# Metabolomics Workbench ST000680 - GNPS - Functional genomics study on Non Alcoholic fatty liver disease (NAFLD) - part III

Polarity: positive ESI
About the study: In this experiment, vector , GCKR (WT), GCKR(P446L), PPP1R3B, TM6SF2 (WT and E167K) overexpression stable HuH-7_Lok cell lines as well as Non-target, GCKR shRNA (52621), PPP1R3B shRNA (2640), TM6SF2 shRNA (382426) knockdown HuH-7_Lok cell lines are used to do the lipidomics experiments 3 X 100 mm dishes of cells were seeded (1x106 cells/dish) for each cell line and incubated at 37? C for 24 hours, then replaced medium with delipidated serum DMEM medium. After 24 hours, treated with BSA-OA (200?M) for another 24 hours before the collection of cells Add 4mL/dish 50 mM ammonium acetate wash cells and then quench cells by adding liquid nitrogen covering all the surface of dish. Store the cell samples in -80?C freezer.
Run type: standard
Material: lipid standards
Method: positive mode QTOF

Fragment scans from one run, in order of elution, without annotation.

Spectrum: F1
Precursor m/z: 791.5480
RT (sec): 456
87.0568,85
128.1131,10
129.0554,10
129.1025,319
129.1391,13
184.0717,140
185.0737,19
663.4451,17
685.4393,115
685.4702,15
731.4026,9
750.3787,16
789.0854,10
791.5555,999
$$$$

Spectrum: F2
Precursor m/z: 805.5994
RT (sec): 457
143.1166,142
143.1547,999
663.4633,81
685.4385,56
743.4717,34
745.4225,38
745.4337,26
745.4647,151
745.5025,60
$$$$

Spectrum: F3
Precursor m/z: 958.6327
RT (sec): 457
495.2679,40
551.3256,72
607.3893,174
663.4521,999
680.4748,214
958.6334,49
$$$$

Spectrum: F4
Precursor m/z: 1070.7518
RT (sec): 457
551.3254,38
607.3879,85
663.4527,999
680.4744,389
1070.7490,139
$$$$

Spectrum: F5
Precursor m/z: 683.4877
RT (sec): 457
496.2700,27
497.2715,69
498.2717,60
553.3311,70
554.3376,95
609.3956,74
610.3990,206
665.4598,69
666.4616,999
683.4902,164
$$$$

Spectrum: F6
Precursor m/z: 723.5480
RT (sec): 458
59.0628,22
495.2644,85
551.3265,135
607.3903,238
663.4522,999
664.4547,43
$$$$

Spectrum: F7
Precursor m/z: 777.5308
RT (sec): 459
115.0871,128
184.0743,45
447.2189,120
495.2605,56
496.2617,84
551.3242,44
552.3173,30
552.3446,255
607.3947,155
608.3741,50
608.4090,186
663.4197,32
663.4524,264
664.4568,999
717.4453,224
717.4695,266
$$$$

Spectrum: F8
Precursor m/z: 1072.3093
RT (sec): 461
221.0842,7
223.0631,5
266.9998,12
281.0516,35
297.0825,6
341.0189,41
355.0703,125
371.1003,117
415.0334,9
429.0892,84
445.1176,82
503.1043,41
519.1420,18
577.1212,8
664.4609,11
665.4540,8
799.1815,5
1021.2325,7
1037.2657,103
1072.3052,999
$$$$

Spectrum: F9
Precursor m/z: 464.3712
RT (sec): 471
74.0986,999
88.1165,38
343.0170,113
382.3932,120
429.0858,169
431.0835,141
447.1218,43
$$$$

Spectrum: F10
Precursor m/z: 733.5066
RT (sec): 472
71.0633,103
517.4467,34
733.5087,999
$$$$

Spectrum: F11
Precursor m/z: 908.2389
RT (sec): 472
223.0645,23
267.0096,7
268.9815,5
281.0538,70
297.0754,6
297.0894,6
299.0559,6
341.0182,38
355.0716,91
355.0920,9
371.1017,120
415.0463,9
429.0822,28
429.0961,44
429.1128,8
445.1187,118
519.1343,19
760.0873,12
813.3532,6
908.2358,999
$$$$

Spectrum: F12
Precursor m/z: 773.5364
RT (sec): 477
70.0679,7
111.0926,226
383.1471,8
413.2622,45
413.2881,30
439.3412,6
495.2957,9
503.1663,6
715.4870,14
737.4409,22
756.5967,7
773.5367,999
$$$$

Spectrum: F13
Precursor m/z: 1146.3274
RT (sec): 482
221.0831,9
223.0632,5
266.9984,12
281.0508,34
297.0816,7
341.0174,36
355.0699,127
371.1009,118
415.0365,7
429.0881,108
445.1196,89
503.1069,36
519.1378,18
577.1259,10
651.1454,7
741.1926,5
889.2360,6
1095.2583,11
1111.2841,130
1146.3245,999
$$$$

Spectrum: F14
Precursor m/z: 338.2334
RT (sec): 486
57.0740,34
59.0630,999
60.0661,274
60.0821,180
60.0889,53
88.1161,96
135.1160,80
149.0217,28
163.1495,29
205.0909,49
256.2612,128
277.9832,57
280.0886,57
303.2373,80
303.3037,80
321.1638,171
321.3332,211
$$$$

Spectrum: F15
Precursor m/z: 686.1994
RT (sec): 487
149.0220,90
167.0373,18
261.1407,14
279.1508,92
279.1714,38
324.9932,15
341.0175,46
342.0155,52
343.0135,41
343.0225,36
357.0676,42
391.2826,348
429.0888,60
430.0729,17
431.0800,85
431.0942,24
686.1968,999
$$$$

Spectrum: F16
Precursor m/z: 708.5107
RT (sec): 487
430.2459,11
439.2068,10
495.2601,129
551.3226,133
607.3828,238
607.4313,16
663.4487,445
706.2620,11
708.5084,999
$$$$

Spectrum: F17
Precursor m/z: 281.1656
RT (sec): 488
93.0352,23
121.0268,21
122.0260,44
123.0285,34
149.0234,494
150.0273,900
151.0285,999
205.0864,40
206.0877,152
207.0895,325
281.1663,367
$$$$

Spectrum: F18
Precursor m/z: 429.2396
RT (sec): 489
88.1131,66
383.3222,138
429.2387,999
$$$$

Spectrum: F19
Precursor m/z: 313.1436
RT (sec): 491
91.0550,518
149.0231,999
171.1099,24
205.0845,213
239.0744,72
295.2116,48
$$$$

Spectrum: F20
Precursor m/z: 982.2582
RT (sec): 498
223.0604,7
266.9986,11
281.0507,30
297.0818,12
341.0168,36
355.0703,115
371.1009,126
429.0887,55
445.1207,94
503.1061,11
519.1410,19
982.2557,999
$$$$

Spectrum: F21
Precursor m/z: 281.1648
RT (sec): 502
93.0348,22
121.0299,39
123.0340,29
149.0233,479
150.0259,786
151.0279,999
160.9953,22
205.0868,38
206.0887,122
207.0917,216
281.1638,320
$$$$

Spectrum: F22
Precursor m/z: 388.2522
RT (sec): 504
88.1104,34
89.0681,29
101.0633,83
111.0463,120
129.0538,421
147.0625,123
177.1091,24
220.9715,46
241.1767,225
259.1950,134
259.2132,50
328.0892,75
371.2239,285
371.2592,20
371.2899,60
371.3164,999
$$$$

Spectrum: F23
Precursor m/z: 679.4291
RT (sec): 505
133.0917,26
310.1777,30
343.0509,73
399.1357,34
455.1759,125
455.1941,48
511.2453,999
551.3200,92
567.2803,140
567.3046,663
581.5460,125
607.3886,69
623.3605,443
623.3854,230
662.4510,176
663.4285,180
663.4673,94
$$$$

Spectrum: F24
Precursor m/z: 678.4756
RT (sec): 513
89.0593,9
127.1507,5
133.0858,11
177.1057,7
191.1066,7
247.2009,7
291.2284,15
291.2449,7
335.2570,9
400.2546,16
407.2852,13
497.7865,14
498.2054,14
573.3823,8
580.5331,213
580.5706,23
617.4091,16
643.5275,16
661.4471,164
678.4752,999
$$$$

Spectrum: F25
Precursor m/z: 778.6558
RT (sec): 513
116.1423,30
193.0143,33
209.0102,19
221.0473,155
461.2897,32
473.3313,201
489.3215,63
491.3381,20
491.3770,23
579.5344,72
593.5567,25
725.6075,130
725.6416,37
731.5873,76
743.6166,870
747.4268,21
761.6044,29
761.6499,127
778.6570,999
$$$$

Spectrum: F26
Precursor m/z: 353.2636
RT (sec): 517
74.0965,262
74.1041,50
75.1011,113
85.0462,11
127.0862,14
232.9251,27
270.1160,20
279.1218,30
280.0859,20
318.2122,21
353.2652,999
$$$$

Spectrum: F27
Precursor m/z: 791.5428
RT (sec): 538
87.0560,40
129.1026,186
731.4363,15
791.5457,999
$$$$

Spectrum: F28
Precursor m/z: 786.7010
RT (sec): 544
88.1126,84
120.9647,10
207.9963,85
429.2381,8
579.5121,9
579.5342,56
666.5848,8
685.4384,24
699.4765,54
699.6087,16
726.6188,11
786.6974,999
$$$$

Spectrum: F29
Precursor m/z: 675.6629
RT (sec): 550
360.3514,392
640.6265,999
658.6367,41
675.6619,276
$$$$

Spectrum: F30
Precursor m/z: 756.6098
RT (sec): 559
337.2397,152
397.2998,15
416.3147,10
636.5273,10
696.5820,258
756.6065,999
$$$$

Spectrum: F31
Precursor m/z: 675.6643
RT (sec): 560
360.3517,147
640.6279,999
658.6393,24
675.6637,152
$$$$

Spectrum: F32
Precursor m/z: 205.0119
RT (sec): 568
63.9297,24
65.0396,51
121.0292,67
122.9434,38
127.9574,25
149.0232,999
163.9687,110
169.9684,71
187.9920,30
$$$$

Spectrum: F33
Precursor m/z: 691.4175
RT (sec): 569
301.1409,279
413.2654,999
691.4132,358
$$$$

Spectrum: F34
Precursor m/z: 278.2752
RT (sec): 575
98.9768,156
149.0234,999
158.0128,400
205.0865,509
218.0359,59
218.0707,44
$$$$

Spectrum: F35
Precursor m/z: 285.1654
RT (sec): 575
80.9480,10
80.9727,7
81.0731,13
88.1054,10
88.1117,10
89.1185,17
124.9679,8
142.0875,70
150.0251,9
155.0334,200
165.0067,99
173.0380,10
181.0142,96
181.0547,10
183.9533,57
184.0927,10
184.1432,69
200.9742,21
206.9323,11
224.9795,44
225.0423,22
225.0585,49
226.1359,5
226.9986,176
229.0973,94
229.1124,44
243.1243,34
243.1778,11
249.1634,40
250.1458,17
253.2100,12
267.1692,24
268.1194,6
268.1379,6
268.2269,12
285.1666,999
$$$$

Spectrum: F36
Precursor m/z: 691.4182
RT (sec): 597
301.1400,288
413.2648,999
691.4141,344
$$$$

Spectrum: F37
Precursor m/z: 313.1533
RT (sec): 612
59.0621,20
65.0406,27
91.0546,613
149.0233,999
170.1173,28
205.0858,314
212.1313,21
234.9071,22
239.0701,47
245.2285,32
253.1970,39
263.2386,25
269.0335,50
271.9532,30
281.2479,43
296.1525,24
296.1964,33
296.2278,24
$$$$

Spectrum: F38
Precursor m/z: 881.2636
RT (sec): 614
575.7922,24
576.7928,134
577.8016,143
578.7860,21
578.8149,78
579.8156,26
579.8453,53
580.8019,15
608.8374,15
608.8640,57
608.9001,15
609.8401,10
609.8694,56
610.8611,65
611.8729,17
611.8854,10
612.8839,16
613.8834,30
820.9771,17
881.2571,999
$$$$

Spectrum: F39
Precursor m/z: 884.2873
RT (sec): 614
578.8076,13
578.8290,17
579.7718,6
579.8220,267
580.8250,195
581.8372,139
610.8542,19
611.8820,136
612.8807,97
613.8871,11
613.9079,10
614.9192,6
884.2819,999
$$$$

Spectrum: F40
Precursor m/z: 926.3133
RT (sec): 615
59.0603,49
443.2607,107
783.5865,71
848.1500,149
866.5483,535
866.5838,113
891.2520,152
891.3447,152
926.3000,999
$$$$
